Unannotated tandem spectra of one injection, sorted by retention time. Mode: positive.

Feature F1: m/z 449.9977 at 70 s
strong (>30%): 221.0496 265.0390
medium (5-30%): 59.0599 220.0419 231.0963 432.1380 449.9962
weak (<5%): 188.0698 264.0319 404.1397

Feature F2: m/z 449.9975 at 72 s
strong (>30%): 221.0495 265.0389
medium (5-30%): 59.0599 231.0972 264.0304 386.0836 386.1290 404.1393 414.1258 432.0898 432.1348 449.9961

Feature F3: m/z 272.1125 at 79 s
strong (>30%): 226.1061 272.1087
medium (5-30%): 100.0748 172.0966 178.0854 180.1006 194.0800 204.0644 208.0957 224.0905 236.0907 254.1015 254.1361
weak (<5%): 168.0635 176.0695 210.1103 218.0804 222.0747

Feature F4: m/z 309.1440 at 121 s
strong (>30%): 309.1455
medium (5-30%): 291.0990 291.1343
weak (<5%): 220.0958 221.1143 223.1074 247.1085 247.1437 249.1236 253.1429 263.1036 263.1390 265.1177 273.1219 277.1183 281.1151 292.0840 292.1145

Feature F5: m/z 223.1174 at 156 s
strong (>30%): 117.0541 205.1331
medium (5-30%): 135.0808 149.0599 163.0751 163.1117 177.0912 179.0824 181.0986 191.0818 191.1178 193.0656 195.0807 195.1157 203.0483 205.0624 205.0955 217.0639

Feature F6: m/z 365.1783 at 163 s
strong (>30%): 347.1661 365.1755
weak (<5%): 348.1716

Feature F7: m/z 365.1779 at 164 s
strong (>30%): 347.1659 365.1750

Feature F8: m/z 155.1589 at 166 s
strong (>30%): 121.0975 155.1584
medium (5-30%): 91.0537 92.0599

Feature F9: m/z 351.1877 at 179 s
strong (>30%): 351.1903
medium (5-30%): 319.1275 333.1447
weak (<5%): 263.1051 277.1186 287.1010 291.0973 291.1339 301.1177 305.1140 305.1504 306.1315 307.1659 319.0934 323.1281 333.1073 333.1823 334.1252

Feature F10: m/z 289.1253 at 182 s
strong (>30%): 289.1272
weak (<5%): 271.1075

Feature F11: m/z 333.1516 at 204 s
strong (>30%): 333.1513
weak (<5%): 316.1897

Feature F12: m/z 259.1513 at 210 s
strong (>30%): 259.1155 259.1505

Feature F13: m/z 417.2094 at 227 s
strong (>30%): 417.2061
weak (<5%): 211.0933 371.1546 372.1491 373.1708 385.1383 399.1498 399.1927

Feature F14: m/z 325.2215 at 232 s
strong (>30%): 52.9472 59.0336 60.9063 60.9616 149.1965

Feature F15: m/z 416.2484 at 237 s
strong (>30%): 273.1226
medium (5-30%): 117.0545 120.1291 192.0799 274.1105 368.1063 370.1288 370.1712 372.1446 372.1860 384.1542 388.1372 398.1676 398.2090
weak (<5%): 199.0623 234.7317 284.1451 301.9072

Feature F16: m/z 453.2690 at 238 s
strong (>30%): 60.0404 127.9106 128.8595 141.0221 157.0577 181.1012 216.1394 281.1505 300.7757 303.0495 389.9589 406.9006 435.1202 435.2207

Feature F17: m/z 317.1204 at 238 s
strong (>30%): 317.1210
medium (5-30%): 317.1550

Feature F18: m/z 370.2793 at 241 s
strong (>30%): 63.0523 66.0804 225.0985 258.8449 347.2004 359.9984

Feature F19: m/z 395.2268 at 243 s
strong (>30%): 281.1496 335.1251 363.1168 363.1561 363.1893 377.1309 377.1715
medium (5-30%): 261.9979 287.1090 303.0961 307.1289 335.1625 345.1074 349.1752 359.1539 362.1619 377.2075 383.9931

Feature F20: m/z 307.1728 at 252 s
strong (>30%): 185.1359 307.1724
medium (5-30%): 186.1393

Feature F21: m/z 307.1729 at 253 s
strong (>30%): 185.1360 307.1725
medium (5-30%): 186.1394

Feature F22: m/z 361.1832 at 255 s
strong (>30%): 361.1453 361.1815

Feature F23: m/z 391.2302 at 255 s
strong (>30%): 391.2297
weak (<5%): 363.1608 374.1602

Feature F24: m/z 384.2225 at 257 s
strong (>30%): 55.9044 60.9145 83.0066 92.0918 98.9487 142.0413 147.0787 157.8879 166.0084 244.2924 361.1570 365.1085

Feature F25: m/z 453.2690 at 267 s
strong (>30%): 56.9146 96.0649 111.9583 117.9569 152.0300 157.1478 183.2230 184.8198 208.9601 228.8202 255.9099 267.0830 351.7439 363.7554 391.1697 405.4474 409.1443 435.2070

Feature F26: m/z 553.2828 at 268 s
strong (>30%): 553.2799
medium (5-30%): 552.3060

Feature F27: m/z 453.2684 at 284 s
strong (>30%): 55.0413 58.9417 59.0851 60.0210 61.9801 115.1379 157.9697 182.8411 197.0754 211.9191 217.1047 217.2133 262.3090 266.3225 320.8165 379.9572 431.8697

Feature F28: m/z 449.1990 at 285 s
strong (>30%): 449.1973 449.2701
weak (<5%): 448.2242 449.1517

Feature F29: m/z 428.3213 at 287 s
strong (>30%): 51.0059 56.9517 64.9630 103.0748 170.8001 190.1473 196.0170 231.0833 277.2284 341.3964 390.4756

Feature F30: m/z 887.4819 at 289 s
strong (>30%): 475.2493 493.2597 887.4777
medium (5-30%): 417.2072 435.2182 436.2208 476.2529 494.2631
weak (<5%): 495.2663

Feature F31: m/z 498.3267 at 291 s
strong (>30%): 164.1064 167.0694 220.1331 292.0995
medium (5-30%): 54.0369 72.1061 73.9653 81.9618 97.0142 110.9359 123.9827 185.0805 233.9833 327.1238 340.1829 363.3172 380.1333 466.1965

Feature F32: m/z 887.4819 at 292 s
strong (>30%): 475.2492 493.2597 887.4777
medium (5-30%): 417.2075 435.2182 436.2212 476.2525 494.2632
weak (<5%): 418.2107 495.2643

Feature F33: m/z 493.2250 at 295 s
strong (>30%): 493.2243
medium (5-30%): 493.2920

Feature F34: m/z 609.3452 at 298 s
strong (>30%): 609.3432
weak (<5%): 375.1970

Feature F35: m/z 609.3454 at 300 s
strong (>30%): 609.3431
weak (<5%): 375.1993

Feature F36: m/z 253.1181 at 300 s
strong (>30%): 253.1192
medium (5-30%): 221.0918
weak (<5%): 151.0754 161.0703 165.0901 179.0695 189.0656 193.0827 193.0984 193.1202 194.1044 197.0960 207.1004 211.1116 225.0902 225.1268 235.1112 235.1292

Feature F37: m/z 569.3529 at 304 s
strong (>30%): 568.3275 569.1840
medium (5-30%): 569.2596 569.3091

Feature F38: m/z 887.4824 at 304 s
strong (>30%): 493.2599 887.4783
medium (5-30%): 417.2078 435.2181 475.2495 476.2527 494.2630 551.3014 552.3043
weak (<5%): 418.2111

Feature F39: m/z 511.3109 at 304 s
strong (>30%): 51.0121 68.0958 76.0752 114.1157 142.0494 145.0951 160.9466 167.0707 280.9198 414.8497 475.2477

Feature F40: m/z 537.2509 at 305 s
strong (>30%): 537.2453 537.3185
weak (<5%): 537.3965

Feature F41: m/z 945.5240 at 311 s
strong (>30%): 493.2600 945.5197
medium (5-30%): 435.2179 475.2494 494.2627 533.2906 534.2956 551.3016 552.3041
weak (<5%): 417.2063 436.2240 476.2538 495.2675

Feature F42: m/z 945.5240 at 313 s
strong (>30%): 493.2598 945.5196
medium (5-30%): 435.2181 475.2494 476.2529 494.2629 533.2910 534.2930 551.3014 552.3050
weak (<5%): 417.2091 495.2633

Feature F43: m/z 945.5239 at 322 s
strong (>30%): 475.2487 493.2592 551.3008 945.5186
medium (5-30%): 417.2071 435.2177 476.2517 494.2629 533.2900 534.2931 552.3041
weak (<5%): 495.2664

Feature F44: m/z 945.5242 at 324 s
strong (>30%): 475.2491 493.2600 551.3014 945.5198
medium (5-30%): 417.2080 435.2181 476.2532 494.2634 533.2914 534.2957 552.3046
weak (<5%): 436.2213 495.2673 553.3048 609.3376

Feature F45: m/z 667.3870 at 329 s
strong (>30%): 667.3842
weak (<5%): 375.1969

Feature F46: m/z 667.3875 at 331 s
strong (>30%): 667.3849
weak (<5%): 667.5261

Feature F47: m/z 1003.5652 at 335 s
strong (>30%): 493.2589 494.2626 533.2912 534.2946 551.3019 552.3053
medium (5-30%): 435.2169 436.2192 475.2495 476.2563 495.2659 535.2955 553.3097 591.3301 592.3345 610.3466 614.7728 628.4492

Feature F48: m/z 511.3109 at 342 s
strong (>30%): 86.0960 167.0694 284.1363 479.1476
medium (5-30%): 91.9211 121.0636 124.0790 127.1197 136.8923 210.7911 285.1397 311.8766 341.2220 373.9002 477.2822

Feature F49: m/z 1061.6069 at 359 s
strong (>30%): 493.2597 494.2628 533.2910 534.2928 551.3004 552.3041 591.3306 592.3368 609.3425 610.3451 1061.6006
medium (5-30%): 475.2480 476.2497 535.2911 553.3024 593.3305 611.3413 650.3730

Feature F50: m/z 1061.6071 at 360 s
strong (>30%): 493.2610 494.2598 533.2944 534.2960 551.3019 552.3060 553.3087 591.3282 592.3339 609.3359 610.3384
medium (5-30%): 73.0159 104.1386 475.2473 495.2607 535.2936 593.3297 611.3404

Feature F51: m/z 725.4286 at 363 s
strong (>30%): 725.4259
weak (<5%): 433.2394

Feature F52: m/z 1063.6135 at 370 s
strong (>30%): 1063.6096
medium (5-30%): 493.2576 494.2632 533.2901 534.2922 535.2955 551.3019 552.3041 553.3073 592.3475 593.3366 609.3416 610.3484 611.3492
weak (<5%): 495.2608 591.3247 668.3830 669.3888

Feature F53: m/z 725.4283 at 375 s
strong (>30%): 725.4256
weak (<5%): 433.2356 491.2815

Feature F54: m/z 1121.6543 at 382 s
strong (>30%): 1121.6486
medium (5-30%): 493.2592 494.2581 533.2885 534.2922 551.3011 552.3044 553.3079 591.3323 592.3336 593.3315 609.3435 610.3461 611.3489 668.3791
weak (<5%): 535.2917 650.3670 669.3834

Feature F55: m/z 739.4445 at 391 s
strong (>30%): 739.4412

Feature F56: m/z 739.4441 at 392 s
strong (>30%): 739.4415

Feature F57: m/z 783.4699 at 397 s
strong (>30%): 783.4669
weak (<5%): 433.2370 491.2804 549.3192

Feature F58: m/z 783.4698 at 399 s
strong (>30%): 783.4671
weak (<5%): 315.1764 433.2413 491.2809 549.3168

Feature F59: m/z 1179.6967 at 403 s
strong (>30%): 1179.6907
medium (5-30%): 535.2905 551.3025 552.3051 553.3018 591.3226 592.3297 593.3330 609.3370 610.3463 611.3480 650.3674 667.3748 668.3804
weak (<5%): 493.2579 526.0839 669.3784 906.2180

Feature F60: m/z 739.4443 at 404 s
strong (>30%): 739.4412

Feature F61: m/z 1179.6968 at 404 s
strong (>30%): 1179.6908
medium (5-30%): 493.2560 533.2845 551.2996 552.3013 553.2983 591.3217 592.3350 593.3291 609.3441 610.3463 611.3475 650.3685 651.3694 667.3770 668.3834 669.3782
weak (<5%): 708.4137

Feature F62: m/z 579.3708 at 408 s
strong (>30%): 579.3698
weak (<5%): 104.1061 184.0731 371.2369 517.3270 562.2070

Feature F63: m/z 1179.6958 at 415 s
strong (>30%): 1179.6891
medium (5-30%): 533.2863 534.2876 551.3030 552.3054 553.3027 591.3260 592.3306 593.3312 609.3438 610.3464 611.3428 667.3773 668.3945 669.3819 726.4215 727.4153
weak (<5%): 588.0947

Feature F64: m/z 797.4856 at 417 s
strong (>30%): 797.4826
weak (<5%): 797.6113 797.6656

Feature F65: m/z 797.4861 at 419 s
strong (>30%): 797.4827

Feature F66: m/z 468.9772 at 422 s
strong (>30%): 468.9760
medium (5-30%): 169.0126 174.0669
weak (<5%): 175.0746 186.0152 300.9706 324.0617 326.9502 342.0720

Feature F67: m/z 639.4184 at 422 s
strong (>30%): 638.4136 639.4161

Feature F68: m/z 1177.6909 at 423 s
strong (>30%): 493.2569 551.3002 591.3265 609.3417 610.3452 667.3866 668.3792 1177.6818
medium (5-30%): 93.8846 249.8857 475.2505 504.6723 533.2845 552.2975 564.2300 592.3304 726.4165 953.9636

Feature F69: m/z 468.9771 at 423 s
strong (>30%): 468.9756
medium (5-30%): 169.0123 174.0668
weak (<5%): 175.0745 176.0777 186.0151 300.9706 324.0612 326.9492 342.0718

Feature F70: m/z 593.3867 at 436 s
strong (>30%): 593.3835
weak (<5%): 531.3474

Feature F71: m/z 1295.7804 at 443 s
strong (>30%): 1295.7745
medium (5-30%): 271.1787 309.7812 551.2957 552.3024 603.9161 609.3353 610.3396 611.3530 649.3690 650.3733 667.3782 668.3802 669.3847 726.4133 727.4249 994.0809 1222.4414

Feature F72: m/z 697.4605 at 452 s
strong (>30%): 697.4582
medium (5-30%): 696.4553

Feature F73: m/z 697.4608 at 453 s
strong (>30%): 696.4553 697.4579

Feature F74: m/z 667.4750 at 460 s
strong (>30%): 56.9282 57.9662 109.0637 126.9313 129.0537 151.9356 165.8086 229.1029 275.0394 320.2053 409.0128 437.8901 463.3698 505.8298 562.7061 645.0435 649.4502

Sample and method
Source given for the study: environmental samples
Instrument: LTQ Orbitrap Elite
Sample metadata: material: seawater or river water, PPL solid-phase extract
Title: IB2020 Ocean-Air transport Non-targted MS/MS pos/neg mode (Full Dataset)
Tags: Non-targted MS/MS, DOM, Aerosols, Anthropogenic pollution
